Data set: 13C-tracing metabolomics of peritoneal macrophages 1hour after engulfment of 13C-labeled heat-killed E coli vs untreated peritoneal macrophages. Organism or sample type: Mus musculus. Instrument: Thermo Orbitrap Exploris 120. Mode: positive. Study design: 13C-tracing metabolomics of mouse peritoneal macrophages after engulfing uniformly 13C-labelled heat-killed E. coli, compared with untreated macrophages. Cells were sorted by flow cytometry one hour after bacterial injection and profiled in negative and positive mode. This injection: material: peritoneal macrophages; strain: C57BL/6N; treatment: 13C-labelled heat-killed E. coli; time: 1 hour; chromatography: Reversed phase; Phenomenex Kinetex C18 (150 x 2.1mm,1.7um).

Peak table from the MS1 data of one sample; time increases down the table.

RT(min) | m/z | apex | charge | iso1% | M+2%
1.93 | 361.447 | 1.8e5 | - | - | -
1.93 | 372.319 | 1.7e5 | - | - | -
1.93 | 413.247 | 1.7e5 | - | - | -
1.93 | 271.274 | 1.1e5 | - | - | -
1.93 | 422.743 | 9.9e4 | - | - | -
1.93 | 200.164 | 9.5e4 | - | - | -
1.93 | 455.225 | 8.3e4 | - | - | -
1.93 | 376.202 | 7.3e4 | - | - | -
1.93 | 386.290 | 7.2e4 | - | - | -
1.93 | 108.518 | 6.4e4 | - | - | -
1.93 | 393.298 | 6.9e5 | - | - | -
1.93 | 790.559 | 5.8e5 | - | - | -
1.93 | 90.507 | 3.2e5 | - | - | -
1.93 | 389.251 | 2.4e5 | - | - | -
1.93 | 415.261 | 1.9e5 | - | - | -
1.93 | 421.265 | 1.8e5 | - | - | -
1.93 | 759.930 | 1.3e5 | 1 | 41 | -
1.93 | 318.300 | 1.3e5 | - | - | -
1.93 | 384.296 | 1.3e5 | - | - | -
1.93 | 289.138 | 1.2e5 | - | - | -
1.93 | 285.290 | 1.1e5 | - | - | -
1.93 | 362.217 | 1.1e5 | - | - | -
1.93 | 144.138 | 1.1e5 | - | - | -
1.93 | 112.967 | 1.0e5 | - | - | -
1.93 | 323.146 | 8.5e4 | - | - | -
1.93 | 256.263 | 8.1e4 | - | - | -
1.93 | 603.535 | 7.9e4 | - | - | -
1.93 | 76.039 | 7.7e4 | - | - | -
1.93 | 139.112 | 7.6e4 | - | - | -
1.93 | 385.183 | 7.1e4 | - | - | -
1.93 | 351.178 | 6.8e4 | - | - | -
1.93 | 229.216 | 6.7e4 | - | - | -
1.94 | 226.180 | 1.3e6 | 1 | 13 | -
1.94 | 244.191 | 1.2e6 | 1 | 12 | -
1.94 | 266.173 | 4.1e5 | - | - | -
1.94 | 408.258 | 2.8e5 | - | - | -
1.94 | 367.173 | 2.3e5 | - | - | -
1.94 | 290.269 | 1.8e5 | - | - | -
1.94 | 141.091 | 1.8e5 | - | - | -
1.94 | 135.081 | 1.5e5 | - | - | -
1.94 | 367.269 | 1.4e5 | - | - | -
1.94 | 887.565 | 9.0e4 | - | - | -
1.94 | 249.221 | 8.9e4 | - | - | -
1.94 | 327.180 | 8.8e4 | - | - | -
1.94 | 114.017 | 7.3e4 | - | - | -
1.94 | 481.312 | 7.1e4 | - | - | -
1.94 | 221.115 | 7.1e4 | - | - | -
1.94 | 369.188 | 6.7e4 | - | - | -
1.94 | 378.249 | 6.3e4 | - | - | -
1.94 | 83.086 | 6.2e4 | - | - | -
1.94 | 388.342 | 6.0e4 | - | - | -
1.94 | 99.512 | 9.2e5 | - | - | -
1.94 | 199.130 | 6.7e5 | - | - | -
1.94 | 369.264 | 3.7e5 | 1 | 27 | -
1.94 | 186.222 | 3.0e5 | - | - | -
1.94 | 151.112 | 2.8e5 | - | - | -
1.94 | 250.619 | 2.5e5 | - | - | -
1.94 | 443.241 | 2.3e5 | - | - | -
1.94 | 175.169 | 2.1e5 | - | - | -
1.94 | 177.148 | 1.3e5 | - | - | -
1.94 | 311.222 | 1.3e5 | - | - | -
1.94 | 504.308 | 1.3e5 | - | - | -
1.94 | 288.253 | 1.2e5 | - | - | -
1.94 | 157.159 | 9.2e4 | - | - | -
1.94 | 251.619 | 9.1e4 | - | - | -
1.94 | 450.343 | 8.6e4 | - | - | -
1.94 | 123.055 | 5.8e4 | - | - | -
1.95 | 422.311 | 8.4e5 | 1 | 29 | -
1.95 | 230.106 | 3.3e5 | - | - | -
1.95 | 836.544 | 1.6e5 | - | - | -
1.95 | 277.216 | 6.6e4 | - | - | -
1.95 | 550.387 | 6.4e4 | - | - | -
1.95 | 237.148 | 6.0e4 | - | - | -
1.95 | 371.316 | 7.7e5 | - | - | -
1.95 | 407.756 | 6.1e5 | 1 | 14 | -
1.95 | 384.290 | 6.0e5 | 1 | 24 | -
1.95 | 791.562 | 2.8e5 | - | - | -
1.95 | 156.991 | 2.7e5 | - | - | -
1.95 | 186.981 | 1.8e5 | - | - | -
1.95 | 272.258 | 1.6e5 | - | - | -
1.95 | 339.232 | 1.4e5 | - | - | -
1.95 | 627.535 | 1.2e5 | - | - | -
1.95 | 388.306 | 1.1e5 | - | - | -
1.95 | 583.325 | 9.6e4 | - | - | -
1.95 | 406.748 | 9.4e4 | - | - | -
1.95 | 378.744 | 9.3e4 | - | - | -
1.95 | 610.335 | 8.3e4 | - | - | -
1.95 | 277.141 | 7.4e4 | - | - | -
1.95 | 165.991 | 5.8e4 | - | - | -
1.96 | 288.290 | 8.2e5 | 1 | 16 | -
1.96 | 518.322 | 2.9e5 | - | - | -
1.96 | 113.017 | 2.8e5 | - | - | -
1.96 | 245.211 | 2.6e5 | - | - | -
1.96 | 200.237 | 1.8e5 | - | - | -
1.96 | 763.532 | 1.1e5 | - | - | -
1.96 | 344.259 | 7.5e4 | - | - | -
1.96 | 512.394 | 6.2e4 | - | - | -
1.96 | 241.143 | 6.0e4 | - | - | -
1.96 | 443.757 | 5.9e4 | - | - | -
1.96 | 344.280 | 4.8e5 | 1 | 26 | -
1.96 | 111.522 | 4.0e5 | - | - | -
1.96 | 788.543 | 2.0e5 | 1 | 52 | -
1.96 | 393.740 | 2.0e5 | 2 | 56 | -
1.96 | 244.264 | 1.9e5 | - | - | -
1.96 | 90.008 | 1.9e5 | - | - | -
1.96 | 304.285 | 1.8e5 | - | - | -
1.96 | 296.146 | 1.5e5 | - | - | -
1.96 | 336.278 | 1.4e5 | - | - | -
1.96 | 407.847 | 1.0e5 | - | - | -
1.96 | 364.269 | 8.1e4 | - | - | -
1.96 | 141.127 | 6.8e4 | - | - | -
1.97 | 139.988 | 2.3e5 | - | - | -
1.97 | 357.301 | 2.0e5 | 2 | 41 | -
1.97 | 351.214 | 1.6e5 | - | - | -
1.97 | 418.748 | 1.5e5 | - | - | -
1.97 | 219.195 | 1.4e5 | - | - | -
1.97 | 369.225 | 1.1e5 | - | - | -
1.97 | 112.518 | 8.3e4 | - | - | -
1.97 | 384.325 | 8.3e4 | - | - | -
1.97 | 185.154 | 7.8e4 | - | - | -
1.97 | 209.013 | 6.9e4 | - | - | -
1.97 | 255.195 | 6.1e4 | - | - | -
1.97 | 184.986 | 4.7e5 | - | - | -
1.97 | 227.201 | 4.3e5 | 1 | 18 | -
1.97 | 214.253 | 2.9e5 | - | - | -
1.97 | 762.529 | 2.1e5 | - | - | -
1.97 | 213.110 | 1.7e5 | - | - | -
1.97 | 378.242 | 1.5e5 | - | - | -
1.97 | 263.125 | 1.1e5 | - | - | -
1.97 | 398.842 | 1.0e5 | - | - | -
1.97 | 391.284 | 1.0e5 | - | - | -
1.97 | 415.763 | 9.5e4 | - | - | -
1.97 | 255.159 | 6.8e4 | - | - | -
1.97 | 131.534 | 5.4e5 | - | - | -
1.97 | 130.533 | 4.8e5 | - | - | -
1.97 | 298.274 | 3.3e5 | - | - | -
1.97 | 689.560 | 3.2e5 | - | - | -
1.97 | 215.164 | 1.7e5 | - | - | -
1.97 | 407.346 | 1.4e5 | - | - | -
1.97 | 197.115 | 1.3e5 | - | - | -
1.97 | 837.548 | 1.2e5 | - | - | -
1.97 | 652.382 | 1.1e5 | - | - | -
1.97 | 723.542 | 9.7e4 | - | - | -
1.97 | 216.141 | 7.8e4 | - | - | -
1.97 | 99.081 | 7.6e4 | - | - | -
1.97 | 508.340 | 6.9e4 | - | - | -
1.97 | 719.629 | 6.8e4 | - | - | -
1.97 | 733.615 | 6.2e4 | - | - | -
1.97 | 319.224 | 6.0e4 | - | - | -
1.97 | 243.159 | 5.8e4 | - | - | -
1.98 | 352.291 | 5.5e5 | - | - | -
1.98 | 420.764 | 2.8e5 | - | - | -
1.98 | 214.180 | 1.9e5 | - | - | -
1.98 | 141.983 | 1.1e5 | - | - | -
1.98 | 193.120 | 9.6e4 | - | - | -
1.98 | 179.143 | 9.4e4 | - | - | -
1.98 | 500.277 | 7.7e4 | - | - | -
1.98 | 120.026 | 7.2e4 | - | - | -
1.98 | 265.141 | 6.8e4 | - | - | -
1.98 | 365.278 | 5.4e5 | - | - | -
1.98 | 227.164 | 5.1e5 | 1 | 15 | -
1.98 | 209.154 | 2.7e5 | - | - | -
1.98 | 132.531 | 2.5e5 | - | - | -
1.98 | 447.293 | 1.9e5 | - | - | -
1.98 | 342.780 | 1.8e5 | - | - | -
1.98 | 207.018 | 1.8e5 | - | - | -
1.98 | 240.232 | 1.8e5 | - | - | -
1.98 | 451.194 | 1.7e5 | - | - | -
1.98 | 125.096 | 1.4e5 | - | - | -
1.98 | 205.017 | 1.2e5 | - | - | -
1.98 | 708.545 | 1.2e5 | - | - | -
1.98 | 717.591 | 1.2e5 | - | - | -
1.98 | 316.285 | 1.1e5 | - | - | -
1.98 | 346.259 | 9.8e4 | - | - | -
1.98 | 132.035 | 8.1e4 | - | - | -
1.98 | 311.146 | 8.1e4 | - | - | -
1.98 | 678.470 | 6.8e4 | - | - | -
1.98 | 425.311 | 6.8e4 | - | - | -
1.99 | 249.162 | 3.7e5 | - | - | -
1.99 | 370.295 | 2.6e5 | - | - | -
1.99 | 186.131 | 2.6e5 | - | - | -
1.99 | 270.279 | 2.0e5 | - | - | -
1.99 | 442.337 | 1.8e5 | - | - | -
1.99 | 112.520 | 1.7e5 | - | - | -
1.99 | 446.238 | 1.3e5 | - | - | -
1.99 | 317.196 | 8.6e4 | - | - | -
1.99 | 183.988 | 7.9e4 | - | - | -
1.99 | 338.267 | 7.2e4 | - | - | -
1.99 | 163.112 | 5.3e5 | - | - | -
1.99 | 340.230 | 4.7e5 | - | - | -
1.99 | 277.128 | 3.1e5 | - | - | -
1.99 | 352.793 | 2.7e5 | - | - | -
1.99 | 322.186 | 1.3e5 | - | - | -
1.99 | 339.178 | 1.1e5 | - | - | -
1.99 | 203.091 | 8.6e4 | - | - | -
1.99 | 157.049 | 8.0e4 | - | - | -
1.99 | 353.801 | 6.8e4 | - | - | -
1.99 | 800.672 | 6.7e4 | - | - | -
2.00 | 85.076 | 1.1e6 | - | - | -
2.00 | 299.110 | 9.0e5 | 1 | 10 | -
2.00 | 213.600 | 5.8e5 | 2 | 20 | -
2.00 | 302.305 | 5.4e5 | 1 | 18 | -
2.00 | 702.563 | 4.3e5 | - | - | -
2.00 | 78.175 | 3.1e5 | - | - | -
2.00 | 195.138 | 1.8e5 | - | - | -
2.00 | 351.283 | 1.5e5 | 2 | 53 | -
2.00 | 690.563 | 1.3e5 | - | - | -
2.00 | 78.287 | 1.3e5 | - | - | -
2.00 | 318.300 | 1.2e5 | - | - | -
2.00 | 327.142 | 1.1e5 | - | - | -
2.00 | 426.194 | 1.1e5 | - | - | -
2.00 | 214.601 | 9.6e4 | - | - | -
2.00 | 431.756 | 7.0e4 | - | - | -
2.00 | 111.023 | 6.8e4 | - | - | -
2.00 | 251.201 | 5.8e4 | - | - | -
2.00 | 387.274 | 1.1e6 | 1 | 20 | -
2.00 | 277.216 | 2.2e5 | - | - | -
2.00 | 329.316 | 1.6e5 | - | - | -
2.00 | 184.073 | 1.6e5 | - | - | -
2.00 | 235.130 | 1.4e5 | - | - | -
2.00 | 185.117 | 1.3e5 | - | - | -
2.00 | 385.167 | 1.2e5 | - | - | -
2.00 | 375.212 | 1.1e5 | - | - | -
2.00 | 385.333 | 9.9e4 | - | - | -
2.00 | 349.199 | 5.9e4 | - | - | -
2.01 | 253.264 | 7.4e5 | 1 | 15 | -
2.01 | 731.607 | 3.7e5 | 1 | 47 | -
2.01 | 344.289 | 2.4e5 | - | - | -
2.01 | 369.263 | 1.9e5 | - | - | -
2.01 | 230.106 | 1.9e5 | - | - | -
2.01 | 101.035 | 1.5e5 | - | - | -
2.01 | 326.215 | 1.1e5 | - | - | -
2.01 | 450.343 | 1.0e5 | - | - | -
2.01 | 223.133 | 1.0e5 | - | - | -
2.01 | 443.240 | 1.0e5 | - | - | -
2.01 | 157.122 | 7.6e4 | - | - | -
2.01 | 622.408 | 7.4e4 | - | - | -
2.01 | 422.311 | 7.3e4 | - | - | -
2.01 | 270.316 | 2.0e5 | - | - | -
2.01 | 123.081 | 9.5e4 | - | - | -
2.01 | 181.159 | 9.1e4 | - | - | -
2.02 | 705.583 | 5.1e5 | - | - | -
2.02 | 155.107 | 2.7e5 | - | - | -
2.02 | 105.091 | 2.3e5 | - | - | -
2.02 | 544.338 | 1.8e5 | - | - | -
2.02 | 316.321 | 1.4e5 | - | - | -
2.02 | 446.327 | 1.4e5 | - | - | -
2.02 | 128.107 | 1.1e5 | - | - | -
2.02 | 257.172 | 9.6e4 | - | - | -
2.02 | 241.216 | 8.8e4 | - | - | -
2.02 | 385.183 | 7.8e4 | - | - | -
2.02 | 149.023 | 7.1e4 | - | - | -
2.02 | 701.560 | 9.8e5 | - | - | -
2.02 | 143.143 | 6.5e5 | - | - | -
2.02 | 416.337 | 2.3e5 | - | - | -
2.02 | 161.154 | 1.9e5 | - | - | -
2.02 | 87.081 | 1.8e5 | - | - | -
2.02 | 136.022 | 1.7e5 | - | - | -
2.02 | 155.143 | 1.2e5 | - | - | -
2.02 | 530.325 | 1.1e5 | - | - | -
2.02 | 750.624 | 8.4e4 | - | - | -
2.02 | 110.023 | 8.3e4 | - | - | -
2.02 | 110.097 | 7.6e4 | - | - | -
2.02 | 342.373 | 7.2e4 | - | - | -
2.02 | 680.414 | 6.3e4 | - | - | -
2.02 | 284.295 | 3.1e5 | - | - | -
2.02 | 374.326 | 2.5e5 | - | - | -
2.02 | 261.110 | 1.9e5 | - | - | -
2.02 | 199.130 | 1.1e5 | - | - | -
2.02 | 225.185 | 9.7e4 | - | - | -
2.02 | 399.361 | 8.4e4 | - | - | -
2.03 | 342.278 | 4.1e5 | - | - | -
2.03 | 110.071 | 3.3e5 | - | - | -
2.03 | 528.309 | 2.7e5 | 1 | 28 | -
2.03 | 386.358 | 1.7e5 | - | - | -
2.03 | 505.335 | 1.3e5 | - | - | -
2.03 | 594.377 | 1.1e5 | - | - | -
2.03 | 839.563 | 8.4e4 | - | - | -
2.03 | 773.530 | 6.6e4 | - | - | -
2.03 | 809.652 | 6.0e4 | - | - | -
2.03 | 250.178 | 5.2e5 | - | - | -
2.03 | 481.310 | 2.2e5 | - | - | -
2.03 | 721.558 | 1.7e5 | - | - | -
2.03 | 786.656 | 1.4e5 | - | - | -
2.03 | 500.380 | 1.4e5 | - | - | -
2.03 | 211.169 | 1.3e5 | - | - | -
2.03 | 247.227 | 8.5e4 | - | - | -
2.03 | 75.390 | 7.6e4 | - | - | -
2.04 | 412.321 | 1.3e6 | 1 | 23 | -
2.04 | 85.076 | 1.3e6 | - | - | -
2.04 | 258.279 | 1.1e6 | 1 | 18 | -
2.04 | 191.164 | 1.9e5 | - | - | -
2.04 | 242.284 | 1.5e5 | - | - | -
2.04 | 269.211 | 1.4e5 | - | - | -
2.04 | 115.050 | 1.4e5 | - | - | -
2.04 | 239.128 | 1.1e5 | - | - | -
2.04 | 152.071 | 7.8e4 | - | - | -
2.04 | 115.112 | 6.6e4 | - | - | -
2.04 | 726.542 | 6.2e4 | - | - | -
2.04 | 478.293 | 5.8e4 | - | - | -
2.04 | 302.305 | 1.2e6 | 1 | 21 | 14
2.04 | 814.689 | 2.7e5 | - | - | -
2.04 | 442.353 | 1.6e5 | - | - | -
2.04 | 293.211 | 9.7e4 | - | - | -
2.04 | 187.169 | 7.6e4 | - | - | -
2.04 | 333.204 | 7.0e4 | - | - | -
2.04 | 397.324 | 6.9e4 | - | - | -
2.04 | 193.159 | 6.5e4 | - | - | -
2.04 | 270.279 | 6.4e4 | - | - | -
2.04 | 101.096 | 6.4e4 | - | - | -
2.05 | 398.327 | 6.0e5 | 1 | 27 | -
2.05 | 124.087 | 3.8e5 | - | - | -
2.05 | 526.293 | 3.4e5 | 1 | 29 | -
2.05 | 255.159 | 3.0e5 | - | - | -
2.05 | 223.064 | 2.9e5 | - | - | -
2.05 | 479.225 | 1.4e5 | - | - | -
2.05 | 294.240 | 1.2e5 | - | - | -
2.05 | 737.579 | 8.8e4 | - | - | -
2.05 | 474.270 | 8.6e4 | - | - | -
2.05 | 83.061 | 1.1e6 | - | - | -
2.05 | 726.561 | 2.1e5 | 1 | 25 | -
2.05 | 135.081 | 1.7e5 | - | - | -
2.05 | 788.671 | 1.2e5 | - | - | -
2.05 | 299.306 | 9.0e4 | - | - | -
2.05 | 217.122 | 8.0e4 | - | - | -
2.05 | 221.074 | 7.6e4 | - | - | -
2.05 | 173.154 | 7.1e4 | - | - | -
2.06 | 675.516 | 1.2e5 | - | - | -
2.06 | 177.164 | 1.0e5 | - | - | -
2.06 | 221.117 | 7.2e4 | - | - | -
2.06 | 279.093 | 1.3e6 | 1 | 19 | -
2.06 | 706.539 | 1.0e6 | 1 | 46 | -
2.06 | 151.075 | 9.6e5 | 1 | 10 | -
2.06 | 424.342 | 8.7e5 | 1 | 29 | -
2.06 | 301.075 | 3.5e5 | 1 | 24 | -
2.06 | 316.343 | 2.4e5 | - | - | -
2.06 | 386.327 | 1.9e5 | - | - | -
2.06 | 185.154 | 1.8e5 | - | - | -
2.06 | 608.393 | 1.5e5 | - | - | -
2.06 | 153.127 | 1.2e5 | - | - | -
2.06 | 666.435 | 1.0e5 | - | - | -
2.06 | 760.643 | 9.2e4 | - | - | -
2.06 | 822.636 | 7.5e4 | - | - | -
2.06 | 508.376 | 7.3e4 | - | - | -
2.06 | 181.988 | 6.0e4 | - | - | -
2.06 | 466.329 | 1.1e6 | 1 | 25 | -
2.06 | 679.511 | 6.8e5 | - | - | -
2.06 | 784.585 | 6.4e5 | - | - | -
2.06 | 203.201 | 4.2e5 | - | - | -
2.06 | 171.138 | 2.1e5 | - | - | -
2.06 | 277.216 | 2.0e5 | - | - | -
2.06 | 185.190 | 1.6e5 | - | - | -
2.06 | 175.112 | 1.6e5 | - | - | -
2.06 | 385.167 | 1.3e5 | - | - | -
2.06 | 369.204 | 1.1e5 | - | - | -
2.06 | 348.274 | 1.0e5 | - | - | -
2.06 | 181.122 | 1.0e5 | - | - | -
2.06 | 237.149 | 9.8e4 | - | - | -
2.06 | 775.636 | 9.1e4 | - | - | -
2.06 | 388.342 | 7.9e4 | - | - | -
2.06 | 195.174 | 7.0e4 | - | - | -
2.06 | 488.311 | 6.4e4 | - | - | -
2.07 | 813.685 | 5.3e5 | - | - | -
2.07 | 785.653 | 3.1e5 | - | - | -
2.07 | 192.138 | 2.5e5 | - | - | -
2.07 | 213.600 | 1.9e5 | - | - | -
2.07 | 165.091 | 1.9e5 | - | - | -
2.07 | 81.395 | 1.6e5 | - | - | -
2.07 | 139.112 | 1.2e5 | - | - | -
2.07 | 375.212 | 1.1e5 | - | - | -
2.07 | 185.117 | 1.1e5 | - | - | -
2.07 | 213.185 | 9.0e4 | - | - | -
2.07 | 283.190 | 8.7e4 | - | - | -
2.07 | 760.633 | 7.2e4 | - | - | -
2.07 | 809.652 | 5.8e4 | - | - | -
2.07 | 281.295 | 7.8e5 | 1 | 19 | -
2.07 | 298.347 | 5.4e5 | 1 | 22 | -
2.07 | 415.212 | 3.9e5 | - | - | -
2.07 | 720.555 | 3.9e5 | - | - | -
2.07 | 215.164 | 1.9e5 | - | - | -
2.07 | 197.154 | 1.7e5 | - | - | -
2.07 | 210.185 | 1.1e5 | - | - | -
2.07 | 330.337 | 1.1e5 | - | - | -
2.07 | 376.306 | 1.1e5 | - | - | -
2.07 | 367.209 | 1.0e5 | - | - | -
2.07 | 749.620 | 9.1e4 | - | - | -
2.07 | 785.085 | 8.2e4 | - | - | -
2.07 | 341.196 | 7.7e4 | - | - | -
2.07 | 723.543 | 6.6e4 | - | - | -
2.08 | 260.168 | 8.6e5 | 1 | 14 | -
2.08 | 818.607 | 2.5e5 | - | - | -
2.08 | 480.345 | 2.4e5 | 1 | 29 | -
2.08 | 838.560 | 1.5e5 | - | - | -
2.08 | 243.195 | 1.2e5 | - | - | -
2.08 | 111.117 | 1.1e5 | - | - | -
2.08 | 454.293 | 9.1e4 | - | - | -
2.08 | 452.277 | 7.8e4 | - | - | -
2.08 | 760.549 | 7.7e4 | - | - | -
2.08 | 263.178 | 7.6e4 | - | - | -
2.08 | 279.157 | 1.7e5 | - | - | -
